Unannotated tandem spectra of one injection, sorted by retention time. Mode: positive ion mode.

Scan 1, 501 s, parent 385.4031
119.1365 9
135.1573 9
157.1311 10
159.1191 15
163.1102 7
173.0511 10
185.1108 8
187.1148 10
201.0901 21
213.1060 14
215.1144 15
223.2024 11
227.1108 7
231.0923 14
235.1414 8
241.0471 9
243.0148 10
253.1894 7
255.1489 9
257.0964 14
263.1564 8
267.1796 14
271.1178 8
277.0998 8
285.0195 8
291.2455 10
307.1775 10
309.1937 12
311.2029 9
321.1212 12
337.1284 14
339.2977 25
349.1773 37
350.1879 10
367.2460 100
368.2469 20

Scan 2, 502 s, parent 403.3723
163.1419 3
173.1617 3
187.0596 4
189.0711 5
197.0603 2
201.1237 8
203.0522 3
213.1478 3
215.1777 2
217.1950 2
221.2358 2
225.1598 2
229.0954 3
235.2227 3
241.1238 3
245.0568 3
253.1465 3
257.1374 3
271.0977 2
272.1287 2
273.1224 2
285.0258 2
291.0877 2
311.2270 3
321.1749 3
337.2360 4
339.1949 5
340.2058 4
349.1909 18
350.2234 5
357.2166 3
361.0777 2
367.2270 62
368.2149 16
385.2228 100
386.2216 19

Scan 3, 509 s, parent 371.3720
113.1027 5
197.1248 12
197.9898 2
223.1306 10
224.1824 3
229.9908 1
237.1864 9
238.0427 3
241.1240 54
242.1476 11
246.2145 1
262.1891 1
263.0793 1
265.1266 3
279.1310 3
280.1614 2
289.1285 3
290.1643 2
291.2380 3
293.1858 1
307.1547 36
308.1830 11
309.1829 9
310.1603 3
317.1398 9
318.1742 5
323.2334 2
325.1546 3
326.1637 3
335.1389 64
336.1218 13
353.1480 100
353.7646 3
354.1514 21
354.6616 2
355.1339 1

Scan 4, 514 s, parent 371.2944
113.1385 2
116.0668 2
131.1089 2
159.1649 2
197.1100 9
223.0732 6
237.1335 12
239.0999 1
241.1198 52
242.1938 8
265.1010 2
269.2414 2
275.1844 2
279.1663 2
291.1065 2
301.1475 1
307.1570 38
308.1578 11
309.1953 5
310.1166 3
311.1509 2
312.1462 2
317.1498 9
318.0428 2
323.1490 4
324.1365 2
325.1186 2
325.2799 1
326.2556 10
327.2072 3
335.1598 53
336.1161 13
351.1793 3
352.0853 2
353.1577 100
354.1462 19

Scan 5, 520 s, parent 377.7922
223.1223 4
239.1416 6
241.1284 5
247.1074 2
255.1645 4
259.1074 4
261.1112 2
263.1064 3
265.1630 4
279.1839 9
283.1651 8
284.1156 2
287.2118 2
289.1196 4
299.1740 8
301.1232 5
303.1717 3
305.2054 3
313.1505 5
315.1788 7
316.1764 2
317.1846 16
318.1588 5
319.1440 19
320.1834 2
331.1709 68
332.2144 14
333.2265 5
335.1352 2
341.1613 27
342.1635 7
349.2089 3
358.1843 3
359.1508 100
360.1562 19
361.1929 2

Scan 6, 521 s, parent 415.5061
115.0876 2
117.0221 3
119.1135 100
120.0833 9
127.0333 6
133.1245 16
139.1780 2
144.9758 3
151.0222 3
187.1985 2
229.1223 2
247.0016 7
258.1841 3
259.0123 6
260.0715 5
277.0541 10
278.0651 4
279.0963 7
293.9639 4
295.0571 24
295.9748 7
334.8099 2
339.1156 2
354.2120 3
362.2323 2
371.1628 3
373.1436 12
378.9705 2
379.1758 3
380.0238 3
381.2132 4
383.9279 2
396.2392 5
397.0995 22
398.1509 15
399.0403 3

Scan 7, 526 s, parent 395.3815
199.1384 35
215.1492 10
221.1129 8
225.1278 95
226.1905 13
227.1375 12
237.1192 18
238.1061 12
239.1069 25
241.1433 9
243.1007 98
244.1117 11
253.0862 8
255.0904 23
265.1343 10
278.1215 12
291.1859 14
303.1428 11
309.1030 39
310.0953 18
317.1182 13
319.1546 21
331.1638 35
333.2088 9
335.1715 17
336.1195 10
337.1802 10
341.2014 9
349.2049 16
350.1115 10
353.1971 13
359.1590 41
360.1108 9
376.1295 9
377.1248 100
378.1448 20

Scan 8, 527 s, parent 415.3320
119.1101 41
133.0682 10
151.0559 5
167.0410 12
227.0989 6
229.0744 7
245.1412 14
247.1588 9
257.0975 27
258.0593 7
259.0460 9
265.0644 5
277.1161 11
295.1109 22
309.1780 7
333.1855 5
335.1642 13
337.1542 25
349.1973 6
353.1943 9
354.2027 5
355.0891 17
357.1778 8
359.1022 11
361.1953 7
369.1853 5
373.1382 12
377.1543 25
378.1440 23
379.1564 11
395.1528 100
395.8116 6
396.1613 44
396.8646 5
397.2251 21
398.2210 8

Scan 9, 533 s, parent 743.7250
220.0502 9
247.0218 1
263.0684 3
314.2742 5
321.0455 2
327.1768 4
332.2744 4
355.1131 11
356.1050 1
392.1787 1
395.2027 26
396.2341 4
397.2320 2
423.1463 100
423.8479 3
424.1821 21
424.8888 2
426.1268 1
444.1430 1
494.2843 4
495.2582 1
512.2023 16
513.2383 5
515.8975 1
522.2802 4
523.1229 1
607.1647 1
658.2209 1
675.2634 26
675.9844 2
676.2295 4
708.4296 1
725.2171 3
726.3904 1

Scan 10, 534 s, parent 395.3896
187.1731 2
225.1485 7
226.1366 2
237.1040 2
243.0836 17
244.0612 2
253.1288 2
255.1778 4
256.1129 2
279.1555 6
283.1880 2
291.1243 2
299.2028 4
301.1411 3
313.1292 2
315.1406 4
316.1640 2
317.1368 2
319.1976 13
320.2034 3
331.1934 78
332.1830 14
333.2134 10
335.1537 2
336.1464 6
337.1392 6
341.1614 8
342.1721 2
349.1576 6
359.1685 49
360.1399 10
361.1493 2
376.2320 5
377.1525 100
378.1840 15
379.2045 2

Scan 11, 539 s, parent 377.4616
223.1072 3
239.1492 8
241.1068 5
247.1326 2
255.0982 3
259.1029 3
261.2105 4
263.1812 5
265.1191 5
275.1490 4
279.1401 14
283.1353 3
287.1457 3
289.1494 3
299.0919 9
300.1805 4
301.1055 3
302.0574 3
305.1693 3
313.1091 8
315.1081 5
316.1345 4
317.1467 19
318.1716 3
319.1328 16
320.1234 6
331.1797 76
332.2032 28
333.2514 12
335.1133 4
341.1501 23
342.1460 10
349.1019 5
359.1364 100
360.1513 32
361.1437 5

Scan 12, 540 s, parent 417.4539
184.0461 10
197.0293 2
210.9374 2
267.1108 2
268.1031 10
269.0880 4
315.0543 1
338.2449 1
360.1466 1
371.1031 3
372.0850 1
373.1695 100
374.1734 19
375.1280 9
380.1393 1
382.9906 2
390.2094 1
397.9793 2
399.1188 13
400.1316 3

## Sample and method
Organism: Fungi
MS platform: amaZon X
Preparation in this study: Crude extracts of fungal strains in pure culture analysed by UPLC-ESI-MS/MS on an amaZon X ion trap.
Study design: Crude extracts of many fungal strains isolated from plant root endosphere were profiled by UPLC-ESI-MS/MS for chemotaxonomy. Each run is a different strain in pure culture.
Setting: root endosphere isolate
Method: UPLC-ESI-MS/MS, amaZon X
Material: crude extract of pure fungal culture
Dataset: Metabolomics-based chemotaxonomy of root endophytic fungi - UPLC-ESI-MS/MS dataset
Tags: Endophytes, Fungi
